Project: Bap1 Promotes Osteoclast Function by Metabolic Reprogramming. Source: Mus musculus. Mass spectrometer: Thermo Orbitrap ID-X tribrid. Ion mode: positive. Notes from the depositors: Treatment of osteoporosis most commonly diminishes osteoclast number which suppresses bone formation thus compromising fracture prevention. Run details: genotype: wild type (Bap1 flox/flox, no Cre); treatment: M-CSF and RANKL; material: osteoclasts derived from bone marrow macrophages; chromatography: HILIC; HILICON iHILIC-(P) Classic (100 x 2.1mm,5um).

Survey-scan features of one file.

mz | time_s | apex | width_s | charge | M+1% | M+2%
478.277 | 280 | 2.4e4 | 8 | - | - | -
488.272 | 280 | 2.3e4 | 7 | - | - | -
429.209 | 280 | 2.0e4 | 8 | - | - | -
458.224 | 280 | 1.9e4 | 12 | - | - | -
448.204 | 280 | 1.6e4 | 19 | - | - | -
386.113 | 282 | 2.4e5 | 9 | - | - | -
318.166 | 282 | 1.9e5 | 10 | 1 | 15 | -
423.260 | 282 | 1.8e5 | 10 | 1 | 25 | -
446.225 | 282 | 1.7e5 | 12 | 1 | 14 | -
178.107 | 282 | 1.5e5 | 7 | - | - | -
204.098 | 282 | 1.3e5 | 8 | - | - | -
198.089 | 282 | 1.2e5 | 7 | - | - | -
331.234 | 282 | 1.1e5 | 12 | - | - | -
387.698 | 282 | 9.0e4 | 7 | - | - | -
288.192 | 282 | 8.4e4 | 14 | - | - | -
431.214 | 282 | 7.8e4 | 7 | - | - | -
645.393 | 282 | 7.7e4 | 10 | - | - | -
522.267 | 282 | 7.4e4 | 7 | - | - | -
416.251 | 282 | 7.1e4 | 12 | - | - | -
462.274 | 282 | 5.9e4 | 12 | - | - | -
768.922 | 282 | 5.1e4 | 7 | 2 | 78 | -
559.328 | 282 | 5.0e4 | 9 | - | - | -
398.738 | 282 | 4.5e4 | 10 | - | - | -
545.329 | 282 | 4.5e4 | 14 | - | - | -
405.228 | 282 | 4.4e4 | 14 | - | - | -
694.352 | 282 | 4.4e4 | 9 | - | - | -
689.384 | 282 | 3.4e4 | 12 | - | - | -
529.299 | 282 | 2.3e4 | 15 | - | - | -
813.420 | 282 | 1.8e4 | 12 | - | - | -
423.738 | 283 | 2.4e5 | 9 | 2 | 52 | -
72.080 | 283 | 1.8e5 | 7 | - | - | -
604.385 | 283 | 1.5e5 | 9 | 1 | 39 | -
279.101 | 283 | 1.5e5 | 7 | - | - | -
270.120 | 283 | 1.0e5 | 9 | - | - | -
642.849 | 283 | 9.4e4 | 7 | 2 | 81 | -
71.068 | 283 | 8.9e4 | 9 | - | - | -
444.293 | 283 | 8.1e4 | 24 | - | - | -
846.467 | 283 | 7.1e4 | 9 | - | - | -
304.150 | 283 | 7.1e4 | 14 | - | - | -
116.074 | 283 | 6.9e4 | 9 | - | - | -
484.324 | 283 | 5.7e4 | 12 | - | - | -
533.308 | 283 | 5.5e4 | 10 | - | - | -
534.268 | 283 | 5.0e4 | 5 | - | - | -
492.293 | 283 | 4.1e4 | 19 | - | - | -
362.167 | 283 | 4.0e4 | 9 | - | - | -
592.346 | 283 | 2.9e4 | 12 | - | - | -
561.361 | 283 | 1.8e4 | 19 | - | - | -
424.698 | 285 | 2.4e5 | 9 | 2 | 47 | -
98.984 | 285 | 1.7e5 | 7 | - | - | -
393.224 | 285 | 1.3e5 | 15 | 1 | 22 | -
456.318 | 285 | 9.4e4 | 14 | - | - | -
848.389 | 285 | 7.4e4 | 7 | - | - | -
515.330 | 285 | 7.2e4 | 19 | - | - | -
341.157 | 285 | 6.7e4 | 9 | - | - | -
133.061 | 285 | 5.7e4 | 9 | - | - | -
387.235 | 285 | 5.3e4 | 19 | - | - | -
317.146 | 285 | 4.9e4 | 12 | - | - | -
587.388 | 285 | 4.7e4 | 9 | - | - | -
586.284 | 285 | 4.7e4 | 7 | - | - | -
217.082 | 285 | 4.4e4 | 7 | - | - | -
593.341 | 285 | 4.3e4 | 10 | - | - | -
571.357 | 285 | 4.1e4 | 14 | - | - | -
464.287 | 285 | 3.9e4 | 20 | - | - | -
421.223 | 285 | 3.9e4 | 12 | - | - | -
543.350 | 285 | 3.8e4 | 10 | - | - | -
291.130 | 285 | 3.7e4 | 12 | - | - | -
522.303 | 285 | 3.3e4 | 10 | - | - | -
503.298 | 285 | 3.3e4 | 14 | - | - | -
490.287 | 285 | 3.0e4 | 14 | - | - | -
470.308 | 285 | 2.9e4 | 12 | - | - | -
186.222 | 285 | 2.9e4 | 9 | - | - | -
496.288 | 285 | 2.7e4 | 9 | - | - | -
630.360 | 285 | 2.6e4 | 14 | - | - | -
265.176 | 285 | 2.5e4 | 9 | - | - | -
584.377 | 285 | 2.1e4 | 20 | - | - | -
413.203 | 287 | 2.0e5 | 9 | 1 | 18 | -
275.135 | 287 | 1.6e5 | 9 | - | - | -
416.287 | 287 | 1.6e5 | 14 | - | - | -
555.277 | 287 | 1.1e5 | 10 | 1 | 21 | -
599.843 | 287 | 1.1e5 | 9 | 2 | 50 | -
529.346 | 287 | 1.0e5 | 19 | 1 | 22 | -
488.319 | 287 | 1.0e5 | 15 | - | - | -
429.763 | 287 | 7.4e4 | 12 | - | - | -
448.257 | 287 | 6.6e4 | 19 | - | - | -
323.064 | 287 | 5.6e4 | 7 | - | - | -
552.303 | 287 | 5.4e4 | 10 | - | - | -
435.209 | 287 | 4.2e4 | 10 | - | - | -
527.355 | 287 | 4.0e4 | 14 | - | - | -
419.207 | 287 | 4.0e4 | 10 | - | - | -
258.109 | 287 | 3.6e4 | 9 | - | - | -
499.226 | 287 | 3.5e4 | 12 | - | - | -
308.184 | 287 | 3.4e4 | 14 | - | - | -
832.905 | 287 | 2.9e4 | 9 | - | - | -
580.310 | 287 | 2.7e4 | 10 | - | - | -
565.334 | 287 | 2.6e4 | 10 | - | - | -
173.129 | 287 | 2.4e4 | 9 | - | - | -
116.073 | 289 | 8.9e4 | 14 | - | - | -
740.771 | 289 | 7.5e4 | 5 | - | - | -
507.292 | 289 | 6.5e4 | 10 | - | - | -
261.119 | 289 | 5.4e4 | 9 | - | - | -
